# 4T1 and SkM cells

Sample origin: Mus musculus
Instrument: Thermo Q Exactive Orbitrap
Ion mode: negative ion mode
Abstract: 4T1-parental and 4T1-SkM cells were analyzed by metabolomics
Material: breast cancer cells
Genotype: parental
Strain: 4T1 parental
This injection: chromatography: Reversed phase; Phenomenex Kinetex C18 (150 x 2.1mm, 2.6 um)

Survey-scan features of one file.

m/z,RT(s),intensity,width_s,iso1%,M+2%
166.016,163,4.4e3,4,-,-
164.034,164,4.2e3,30,-,-
221.082,164,4.0e3,5,-,-
276.054,164,3.7e3,3,-,-
159.102,164,3.6e3,23,-,-
377.272,164,3.2e3,4,-,-
256.846,164,2.6e3,11,-,-
103.039,164,5.9e3,24,-,-
143.990,164,4.7e3,14,-,-
208.934,164,3.5e3,12,-,-
332.175,164,3.2e3,5,-,-
551.362,164,3.1e3,21,-,-
171.041,164,3.0e3,3,-,-
112.003,164,2.6e3,3,-,-
99.924,165,1.0e4,8,-,-
125.899,165,8.0e3,3,-,-
129.975,165,7.2e3,20,-,-
145.086,165,3.7e3,34,-,-
571.326,165,2.7e3,4,-,-
113.023,165,2.7e3,6,-,-
282.252,165,2.1e3,5,-,-
718.184,165,1.8e3,3,-,-
267.233,165,3.7e4,3,22,-
118.931,165,2.8e4,4,-,-
187.006,165,7.8e3,5,-,-
180.988,165,7.0e3,4,-,-
146.965,165,5.5e3,11,-,-
847.627,165,4.5e3,28,-,-
597.529,165,4.3e3,3,-,-
642.575,165,4.1e3,9,-,-
442.265,165,3.8e3,12,-,-
173.117,165,3.8e3,12,-,-
154.946,165,3.7e3,7,-,-
137.966,165,3.4e3,11,-,-
145.032,165,3.4e3,6,-,-
187.097,165,3.0e3,12,-,-
677.448,165,2.8e3,3,-,-
113.988,166,5.0e3,34,-,-
775.549,166,4.7e3,16,62,-
702.542,166,4.2e3,9,-,-
110.898,166,3.7e3,10,-,-
150.001,166,3.7e3,29,-,-
198.931,166,3.5e3,30,-,-
399.226,166,3.4e3,3,-,-
525.310,166,2.5e3,8,-,-
595.372,166,2.4e3,3,-,-
378.304,166,1.0e4,35,-,-
419.301,166,3.3e3,5,-,-
389.098,166,3.0e3,15,-,-
240.082,166,2.9e3,5,-,-
162.982,166,2.4e3,7,-,-
172.957,167,1.2e4,10,-,-
846.623,167,9.0e3,7,-,-
149.993,167,4.9e3,24,-,-
230.986,167,4.8e3,8,-,-
184.937,167,4.4e3,10,-,-
184.915,167,4.0e3,24,-,-
418.300,167,3.1e3,5,-,-
209.004,167,2.8e3,9,-,-
500.279,167,4.4e4,6,27,6
92.024,167,1.8e4,2,-,-
266.151,167,3.5e3,12,-,-
299.044,167,3.5e3,4,-,-
450.263,167,3.3e3,4,-,-
389.521,167,2.4e3,5,-,-
129.018,167,2.4e3,3,-,-
200.002,167,2.1e3,6,-,-
331.265,168,2.4e4,2,-,-
156.998,168,5.2e3,29,-,-
105.018,168,3.6e3,9,-,-
138.940,168,3.1e3,7,-,-
473.220,168,3.0e3,3,-,-
141.923,168,2.4e3,4,-,-
184.959,168,2.3e3,4,-,-
136.941,168,2.0e3,4,-,-
104.952,168,1.3e4,28,-,-
142.974,168,4.6e3,67,-,-
223.020,168,2.7e3,6,-,-
678.450,168,2.0e3,4,-,-
158.911,169,4.2e3,5,-,-
208.105,169,3.0e3,6,-,-
792.577,169,2.9e3,10,-,-
187.133,169,2.7e3,5,-,-
353.306,169,2.6e3,2,-,-
125.899,169,7.8e3,5,-,-
528.273,169,4.0e3,2,-,-
227.793,169,3.4e3,14,-,-
215.051,169,3.2e3,15,-,-
72.992,169,2.2e3,6,-,-
126.904,170,4.6e4,26,-,-
663.487,170,4.1e3,31,-,-
247.119,170,3.6e3,5,-,-
221.081,170,3.2e3,6,-,-
84.989,170,2.3e3,4,-,-
92.024,170,5.3e4,3,-,-
90.008,170,5.1e4,2,-,-
116.024,170,2.1e4,3,-,-
108.019,170,1.8e4,2,-,-
107.024,170,8.6e3,3,-,-
341.270,170,8.2e3,2,-,-
